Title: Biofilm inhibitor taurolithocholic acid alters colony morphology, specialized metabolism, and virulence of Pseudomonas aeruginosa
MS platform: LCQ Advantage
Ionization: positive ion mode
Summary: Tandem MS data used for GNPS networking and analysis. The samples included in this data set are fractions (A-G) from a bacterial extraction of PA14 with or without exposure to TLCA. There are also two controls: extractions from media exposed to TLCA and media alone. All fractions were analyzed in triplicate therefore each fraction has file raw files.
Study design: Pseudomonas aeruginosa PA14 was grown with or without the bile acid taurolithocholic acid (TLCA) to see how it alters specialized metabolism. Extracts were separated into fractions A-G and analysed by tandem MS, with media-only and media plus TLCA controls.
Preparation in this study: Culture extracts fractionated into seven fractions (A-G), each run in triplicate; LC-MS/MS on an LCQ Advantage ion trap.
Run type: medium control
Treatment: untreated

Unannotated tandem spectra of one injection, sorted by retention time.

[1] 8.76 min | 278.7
-----
	148.9 / 100
	204.5 / 45
	207.5 / 30
	219.2 / 24
	190.6 / 19
	236.5 / 19
	206.8 / 17
	224.0 / 12
	205.7 / 11
	208.6 / 11
-----

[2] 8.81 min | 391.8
-----
	148.9 / 100
	278.7 / 98
	166.6 / 58
	260.4 / 42
	277.8 / 9
	259.3 / 3
	149.8 / 3
	112.0 / 3
	112.8 / 3
	279.7 / 2
-----

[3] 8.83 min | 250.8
-----
	162.5 / 100
	235.5 / 87
	214.3 / 69
	218.7 / 60
	161.6 / 43
	138.8 / 36
	232.3 / 32
	249.0 / 29
	219.6 / 29
	230.9 / 26
-----

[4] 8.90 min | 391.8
-----
	148.9 / 100
	278.6 / 99
	166.6 / 46
	260.4 / 40
	112.6 / 7
	259.5 / 4
	167.7 / 3
-----

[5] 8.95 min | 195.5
-----
	169.0 / 100
	160.4 / 97
	180.5 / 88
	176.7 / 56
	163.6 / 53
	162.6 / 46
	159.7 / 41
	181.6 / 28
	165.6 / 18
	110.8 / 17
-----

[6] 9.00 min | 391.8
-----
	148.9 / 100
	278.6 / 98
	166.7 / 49
	260.3 / 31
	279.6 / 4
	258.9 / 3
	259.6 / 3
	257.3 / 2
	112.6 / 2
	150.0 / 2
-----

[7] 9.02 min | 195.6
-----
	163.5 / 100
	168.5 / 27
	195.6 / 25
	181.5 / 22
	160.4 / 21
	180.5 / 21
	148.4 / 12
	167.4 / 7
	162.5 / 6
	161.2 / 6
-----

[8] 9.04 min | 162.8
-----
	162.7 / 100
	134.6 / 30
	88.9 / 25
	144.8 / 22
	126.5 / 19
	130.4 / 17
	56.4 / 14
	106.5 / 13
	148.5 / 10
	147.5 / 8
-----

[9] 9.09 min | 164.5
-----
	150.6 / 100
	149.5 / 79
	131.7 / 79
	133.6 / 68
	132.6 / 50
	117.8 / 40
	107.0 / 25
	120.3 / 23
	112.5 / 19
	119.6 / 16
-----

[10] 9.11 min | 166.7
-----
	148.6 / 100
	151.5 / 93
	152.5 / 57
	117.5 / 22
	104.7 / 20
	134.2 / 19
	106.7 / 16
	120.5 / 14
	122.6 / 13
	147.5 / 12
-----

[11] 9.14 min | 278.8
-----
	204.5 / 100
	166.7 / 51
	148.7 / 34
	225.2 / 29
	261.7 / 20
	260.8 / 19
	206.2 / 13
	201.9 / 13
	259.7 / 11
	205.5 / 10
-----

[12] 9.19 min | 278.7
-----
	204.4 / 100
	148.8 / 80
	166.6 / 46
	218.6 / 15
	208.1 / 14
	189.7 / 9
	190.8 / 9
	234.0 / 7
	249.7 / 6
	187.7 / 3
-----

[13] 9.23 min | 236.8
-----
	236.5 / 100
	219.0 / 50
	148.0 / 20
	204.4 / 18
	208.6 / 17
	86.7 / 16
	193.1 / 12
	222.7 / 10
	221.5 / 7
	114.5 / 7
-----

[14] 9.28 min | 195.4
-----
	160.3 / 100
	162.7 / 57
	180.6 / 33
	176.7 / 29
	181.4 / 21
	179.9 / 19
	166.7 / 14
	163.6 / 13
	195.8 / 12
	88.6 / 9
-----

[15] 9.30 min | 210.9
-----
	148.7 / 100
	196.5 / 35
	210.8 / 28
	166.9 / 21
	192.7 / 14
	209.1 / 13
	140.9 / 9
	164.7 / 9
	167.6 / 5
	193.6 / 4
-----

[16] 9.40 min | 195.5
-----
	162.6 / 100
	163.6 / 61
	168.9 / 47
	152.7 / 23
	160.3 / 21
	180.2 / 21
	176.8 / 21
	181.4 / 17
	134.9 / 17
	132.6 / 15
-----

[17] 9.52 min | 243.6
-----
	243.8 / 100
	210.6 / 70
	229.4 / 30
	177.3 / 25
	208.0 / 22
	154.8 / 18
	199.3 / 9
	224.8 / 8
-----

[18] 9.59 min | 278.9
-----
	204.5 / 100
	166.4 / 29
	148.9 / 22
	232.6 / 15
	208.3 / 10
	278.9 / 9
	163.1 / 8
	236.1 / 7
	226.0 / 5
	225.3 / 5
-----

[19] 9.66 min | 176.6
-----
	88.6 / 100
	130.8 / 26
	176.7 / 25
	132.6 / 23
	88.0 / 17
	157.8 / 15
	159.5 / 9
	162.4 / 9
	114.7 / 9
	158.6 / 9
-----

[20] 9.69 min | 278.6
-----
	204.4 / 100
	231.8 / 49
	232.7 / 46
	148.9 / 33
	218.0 / 15
	166.8 / 14
	278.8 / 13
	208.6 / 12
	206.2 / 11
	243.0 / 11
-----

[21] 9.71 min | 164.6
-----
	150.5 / 100
	132.6 / 81
	149.5 / 50
	164.7 / 38
	131.4 / 24
	133.6 / 21
	162.0 / 17
	104.7 / 15
	136.4 / 12
	91.1 / 10
-----

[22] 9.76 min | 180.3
-----
	162.6 / 100
	165.4 / 89
	148.7 / 64
	122.8 / 34
	138.7 / 27
	104.7 / 27
	124.6 / 20
	84.3 / 20
	180.7 / 12
	149.6 / 10
-----

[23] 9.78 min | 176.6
-----
	158.6 / 100
	162.5 / 59
	176.7 / 59
	148.0 / 43
	159.8 / 42
	132.2 / 19
	157.3 / 18
	134.5 / 17
	144.5 / 15
	116.6 / 14
-----

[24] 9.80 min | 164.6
-----
	131.6 / 100
	150.5 / 92
	133.6 / 90
	164.8 / 52
	149.6 / 49
	132.7 / 34
	146.6 / 28
	102.8 / 25
	162.6 / 24
	104.7 / 24
-----

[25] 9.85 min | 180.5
-----
	162.7 / 100
	148.4 / 56
	180.9 / 35
	122.8 / 30
	166.3 / 22
	104.8 / 15
	80.6 / 13
	145.7 / 11
	165.5 / 9
	133.4 / 7
-----

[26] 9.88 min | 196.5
-----
	163.6 / 100
	181.3 / 38
	160.7 / 9
	182.6 / 7
	196.9 / 7
	164.7 / 6
	178.7 / 3
	168.8 / 3
	179.6 / 3
	162.4 / 3
-----

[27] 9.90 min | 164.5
-----
	132.7 / 100
	149.6 / 96
	131.6 / 91
	150.5 / 87
	133.6 / 53
	120.5 / 46
	104.7 / 30
	162.8 / 25
	89.6 / 17
	80.7 / 10
-----

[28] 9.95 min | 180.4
-----
	162.7 / 100
	162.0 / 25
	122.8 / 20
	148.7 / 19
	134.8 / 11
	166.2 / 9
	152.8 / 8
	104.8 / 8
	178.4 / 7
	95.6 / 5
-----

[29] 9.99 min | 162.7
-----
	162.8 / 100
	148.4 / 77
	106.5 / 51
	131.0 / 49
	129.5 / 40
	105.0 / 40
	62.6 / 27
	118.8 / 26
	144.4 / 20
	134.6 / 15
-----

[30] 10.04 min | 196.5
-----
	163.6 / 100
	181.4 / 34
	178.7 / 11
	182.4 / 8
	140.5 / 7
	154.7 / 5
	180.5 / 5
	109.7 / 5
	98.8 / 4
	164.7 / 4
-----
